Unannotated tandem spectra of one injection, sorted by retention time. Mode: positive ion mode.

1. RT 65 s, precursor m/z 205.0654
Ion m/z  norm. int.
112.0760  39
114.1483  45
116.0680  44
130.0452  40
131.1641  45
138.0496  41
140.9504  42
145.0033  40
145.9257  141
148.9654  40
169.9686  40
176.1713  47
193.0651  55
205.0663  1000

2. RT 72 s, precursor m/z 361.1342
Ion m/z  norm. int.
106.0601  81
134.0559  81
152.0549  160
180.0652  94
182.0749  96
222.1158  90
226.0689  436
240.1284  113
254.1179  215
307.1347  145
333.8842  82
338.1377  167
343.1229  105
361.1388  1000

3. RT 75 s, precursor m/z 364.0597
Ion m/z  norm. int.
85.1083  59
116.9815  57
120.0452  62
121.0242  57
134.0616  64
135.0303  121
140.1769  63
152.0564  1000
153.0562  163
159.9998  58
215.9862  57
254.1143  70
330.1277  59
331.1483  68

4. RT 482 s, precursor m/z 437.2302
Ion m/z  norm. int.
208.9825  52
264.8595  54
285.0407  70
285.8579  52
286.0497  57
286.8852  55
311.1407  52
337.8494  74
338.0214  60
357.3510  65
398.1917  63
399.4636  75
435.1996  80
437.2329  1000

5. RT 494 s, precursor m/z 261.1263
Ion m/z  norm. int.
143.9946  130
162.0765  58
164.0845  58
172.1198  84
180.9357  74
197.1263  71
202.2510  80
219.0456  81
226.9304  59
234.9515  53
258.9980  65
259.0461  71
261.1299  1000

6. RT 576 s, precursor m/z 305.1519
Ion m/z  norm. int.
101.0544  63
104.9773  73
194.2462  87
212.9452  60
213.9309  71
245.9089  69
246.1079  59
263.9027  123
281.9200  69
284.0628  68
286.9179  67
297.8489  63
302.2619  60
305.1541  1000

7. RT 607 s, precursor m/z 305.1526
Ion m/z  norm. int.
156.0567  76
159.0722  76
188.1376  93
191.0591  81
201.0181  76
206.2526  79
228.8436  89
239.8791  76
263.8437  76
263.8936  74
286.9182  77
292.7507  77
303.1788  118
305.1556  1000

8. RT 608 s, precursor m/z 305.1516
Ion m/z  norm. int.
143.8538  868
176.8761  773
188.1438  962
202.8687  962
207.1147  1000
219.9245  886
227.0116  1000
228.8829  811
244.0472  773
255.1211  849
263.9094  868
266.9640  868
280.8539  792
288.2401  849

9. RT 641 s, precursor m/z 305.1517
Ion m/z  norm. int.
152.9642  54
184.8272  60
204.8430  53
214.9054  76
241.7973  63
258.0373  69
261.1382  61
263.9049  101
267.8906  61
276.0570  63
290.9384  56
295.7450  54
303.0563  59
305.1552  1000

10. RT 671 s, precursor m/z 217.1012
Ion m/z  norm. int.
45.0524  81
68.0305  70
100.9909  70
162.9313  81
213.9933  91
217.1041  1000

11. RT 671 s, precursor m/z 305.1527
Ion m/z  norm. int.
63.9628  887
105.0697  806
106.9427  693
144.0708  629
149.0147  629
168.9201  919
180.9327  823
184.9817  758
198.1027  871
209.8702  581
223.9268  645
239.8887  1000
239.9657  693
288.2620  645

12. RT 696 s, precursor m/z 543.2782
Ion m/z  norm. int.
194.1178  593
204.1007  302
288.2917  276
333.1989  305
438.7158  305
446.7301  524
447.2319  604
474.2329  353
521.7881  295
522.8035  287
529.2726  357
534.7729  807
535.2713  1000
535.7654  276

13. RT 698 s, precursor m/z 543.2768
Ion m/z  norm. int.
111.0792  212
115.9614  147
194.1180  322
267.1713  160
446.7266  181
447.2276  179
485.7521  141
486.7415  187
521.2780  174
521.7748  406
529.8041  156
534.7709  483
535.2726  189
543.2836  1000

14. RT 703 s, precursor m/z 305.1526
Ion m/z  norm. int.
72.0778  85
96.9081  94
122.0756  65
188.1231  81
235.7986  76
241.9261  62
256.2679  63
260.7737  71
261.1788  60
263.9103  71
280.8727  63
285.1137  65
300.0203  79
305.1542  1000

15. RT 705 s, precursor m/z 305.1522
Ion m/z  norm. int.
100.9323  84
118.0124  61
133.0836  57
192.1384  72
224.2347  58
227.8773  69
244.9168  55
274.8800  69
280.8720  49
285.9077  63
300.8728  58
303.2112  85
305.1554  1000

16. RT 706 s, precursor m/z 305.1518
Ion m/z  norm. int.
118.0883  638
179.8869  725
180.8867  739
181.9429  812
184.8810  710
184.9379  681
222.1101  739
246.2710  667
262.8485  1000
263.9040  652
264.9048  638
280.8612  681
285.8925  696
303.2187  681

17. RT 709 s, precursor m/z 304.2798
Ion m/z  norm. int.
89.1191  234
139.0509  259
140.0384  284
171.1499  209
190.8783  244
198.7986  224
206.8684  224
219.0458  224
256.2612  1000
265.9113  214
271.2509  254
272.8365  239
281.9200  269
301.9185  294

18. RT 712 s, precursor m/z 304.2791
Ion m/z  norm. int.
69.9646  45
94.0091  57
102.0737  53
104.0660  44
135.8697  44
172.8615  47
221.1649  54
224.8266  41
237.8701  46
245.8933  50
256.2601  276
261.9909  43
281.9255  57
304.2820  1000

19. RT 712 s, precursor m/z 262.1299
Ion m/z  norm. int.
55.9739  315
107.9058  269
123.1198  392
146.9442  308
189.9984  292
204.2364  446
260.1719  454
262.1337  1000

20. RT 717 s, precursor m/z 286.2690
Ion m/z  norm. int.
88.0789  46
114.0125  49
121.9872  56
122.0619  56
165.1614  51
172.9216  50
185.1030  50
201.1308  54
228.2085  62
235.8422  48
268.2616  1000
269.2649  187
284.2952  60
286.2702  484

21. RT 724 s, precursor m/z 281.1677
Ion m/z  norm. int.
79.9841  237
133.0845  241
153.9456  192
171.0628  1000
173.0895  259
187.0228  223
187.8103  241
213.9349  205
220.9314  205
233.0724  263
235.0577  196
241.8314  196
260.8489  232
279.0699  362

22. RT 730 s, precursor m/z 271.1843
Ion m/z  norm. int.
109.9438  88
117.9339  62
161.1299  80
176.9655  136
192.9899  75
212.9812  62
226.2152  68
228.8680  62
232.1345  75
248.9557  78
251.1620  78
264.2255  69
269.1987  67
271.1877  1000

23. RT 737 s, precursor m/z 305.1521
Ion m/z  norm. int.
98.9746  73
146.9683  89
167.1214  81
172.8588  72
194.9076  64
204.8512  69
220.0297  64
237.8711  102
261.9103  78
263.8918  69
263.9145  69
267.0602  83
280.8558  61
305.1546  1000

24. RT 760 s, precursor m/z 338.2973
Ion m/z  norm. int.
99.1115  936
127.0308  857
177.1217  825
185.1250  889
193.1972  635
231.1135  762
238.0454  825
244.7371  651
250.9127  667
286.8586  698
321.3166  683
325.8348  603
326.0756  698
336.2276  1000

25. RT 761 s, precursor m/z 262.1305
Ion m/z  norm. int.
117.9324  133
121.8397  123
157.9716  195
162.9788  172
174.9056  146
182.9346  156
189.9952  169
195.1212  188
218.8566  143
220.0676  172
249.0708  188
262.1303  1000

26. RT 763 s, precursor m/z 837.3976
Ion m/z  norm. int.
136.9782  85
305.0993  116
353.2778  112
514.2958  77
533.3820  96
533.7545  91
561.2762  114
564.5251  102
610.6442  96
653.7152  77
675.3925  89
706.2816  85
835.4901  83
837.4065  1000

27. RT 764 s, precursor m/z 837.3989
Ion m/z  norm. int.
265.9614  65
307.1925  72
329.2673  70
428.1935  59
525.3001  60
573.9230  70
651.1788  79
675.3450  87
722.8015  70
752.7991  65
753.7005  65
762.9852  75
834.4153  87
837.4040  1000

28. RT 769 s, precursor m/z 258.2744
Ion m/z  norm. int.
74.8777  385
161.9746  280
177.9092  336
188.8617  329
188.9082  266
194.9022  287
207.8716  259
213.9348  336
214.9082  364
225.8799  301
234.8928  308
254.0181  266
256.2991  329
258.2782  1000

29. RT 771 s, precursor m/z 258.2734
Ion m/z  norm. int.
106.0242  286
133.0859  272
178.0813  259
185.9106  259
189.8602  292
200.9216  354
201.0768  299
201.8877  347
209.8146  333
215.9155  265
221.1497  299
221.1852  306
256.2586  272
256.2962  1000

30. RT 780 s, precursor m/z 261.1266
Ion m/z  norm. int.
84.8807  32
85.9568  26
143.8294  26
171.0816  26
181.8922  27
207.0881  74
207.8793  28
209.2476  31
217.0760  40
219.0889  33
235.0867  102
236.0871  25
256.8365  29
261.1302  1000

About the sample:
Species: Peltigera hymenina (lichen)
Mass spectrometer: maXis
Preparation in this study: Lichen surface scraped with a needle, extracted with organic solvent (50:50 acetonitrile/water), analysed by UHPLC on a C18 column with Maxis Q-TOF, positive ESI, data-dependent MS/MS.
Material: lichen surface scrape
Method: UHPLC C18, Maxis Q-TOF, positive ESI
Extract: 50:50 acetonitrile/water
Project: Peltigera sp Lichen Average Surface Scrape
Repository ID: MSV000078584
